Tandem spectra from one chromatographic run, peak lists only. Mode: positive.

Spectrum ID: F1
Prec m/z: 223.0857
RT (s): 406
121.023   1033
149.017   10000
150.020   1186
END

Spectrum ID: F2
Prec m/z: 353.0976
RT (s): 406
102.989   669
111.994   554
120.999   801
130.003   852
139.007   1439
149.017   2367
162.998   504
167.990   709
176.993   2308
185.998   4375
189.011   681
195.004   10000
204.008   4624
207.023   575
209.018   831
223.032   1202
251.011   590
269.020   582
END

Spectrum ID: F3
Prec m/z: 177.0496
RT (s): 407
93.032   563
121.025   4351
149.019   10000
150.023   1331
151.022   242
END

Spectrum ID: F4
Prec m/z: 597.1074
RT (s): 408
102.064   2347
120.078   2007
124.079   1982
133.082   3164
144.073   1617
149.017   1582
155.095   1715
177.105   1935
233.005   1898
251.014   2104
269.025   3223
281.043   7905
282.048   1923
299.051   10000
317.061   1752
375.024   1752
393.033   2725
396.977   1788
END

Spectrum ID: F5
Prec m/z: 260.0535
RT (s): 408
93.989   1682
102.990   1565
107.082   1565
120.054   1613
121.003   1940
130.006   3108
139.011   4697
145.020   1869
149.017   10000
158.009   1636
161.100   1589
162.997   1915
167.992   1659
190.859   1963
195.008   7339
204.008   2336
225.041   1565
240.879   1613
END

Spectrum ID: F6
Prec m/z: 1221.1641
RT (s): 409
110.070   4436
120.079   9062
129.100   10000
136.073   6592
137.079   2793
183.146   2783
189.121   4077
200.102   3218
201.121   3733
211.143   2435
237.127   2581
240.093   2883
284.122   6279
285.126   2815
369.209   2815
656.827   2357
678.104   2681
685.108   3364
END

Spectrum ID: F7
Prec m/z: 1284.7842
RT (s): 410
110.070   3525
120.080   10000
121.084   2910
129.101   8174
136.074   5732
143.116   3416
183.147   2417
189.122   3044
203.099   3254
240.099   3096
284.123   7544
347.169   3379
684.853   2700
685.361   2700
713.123   2837
785.424   2417
912.803   2405
913.484   2676
END

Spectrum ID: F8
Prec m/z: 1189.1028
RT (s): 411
110.071   2896
119.049   2456
120.080   7256
121.084   3274
129.102   6221
132.100   2430
136.074   10000
143.116   3313
219.110   2822
284.123   6611
397.203   2393
581.278   2847
631.829   2406
649.839   2683
656.581   2671
656.836   2947
657.087   2368
684.854   4395
END

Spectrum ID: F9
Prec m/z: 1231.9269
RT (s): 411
110.069   3818
120.080   10000
129.101   6855
136.074   6841
140.068   2861
185.091   3059
185.126   2712
189.122   4229
191.115   3645
201.125   3010
226.117   3284
266.158   3196
284.124   4851
631.812   2673
656.589   2737
684.606   3259
684.876   3035
730.891   3171
END

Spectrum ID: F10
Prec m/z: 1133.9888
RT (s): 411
110.070   3989
120.080   10000
129.066   3022
129.102   6846
136.074   4958
159.090   2080
166.062   2927
169.092   1802
183.146   2019
201.119   2502
204.085   1923
226.115   1935
227.098   1838
237.132   2998
284.121   2551
397.202   1838
581.274   1959
624.568   1826
END

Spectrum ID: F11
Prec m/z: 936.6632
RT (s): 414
110.072   4729
112.088   1372
120.081   5850
129.102   10000
136.076   5444
159.091   1787
170.058   1829
171.112   1471
186.122   1646
209.138   1471
212.104   2319
213.088   1663
237.134   3750
244.098   1455
284.120   2494
424.264   1388
428.263   1713
447.227   1479
END

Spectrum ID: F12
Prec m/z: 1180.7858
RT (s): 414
120.080   8955
129.103   8672
136.075   10000
159.087   3872
183.111   6934
185.057   4656
185.130   3611
185.163   7339
219.107   5083
239.111   3872
245.073   4109
258.111   3823
284.121   5156
398.199   3706
656.333   4062
684.614   4797
684.860   4465
875.449   3896
END

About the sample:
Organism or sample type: Homo sapiens
Acquired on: maXis
Material: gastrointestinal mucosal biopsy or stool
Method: aqueous extract, maXis
Dataset: Human dataset
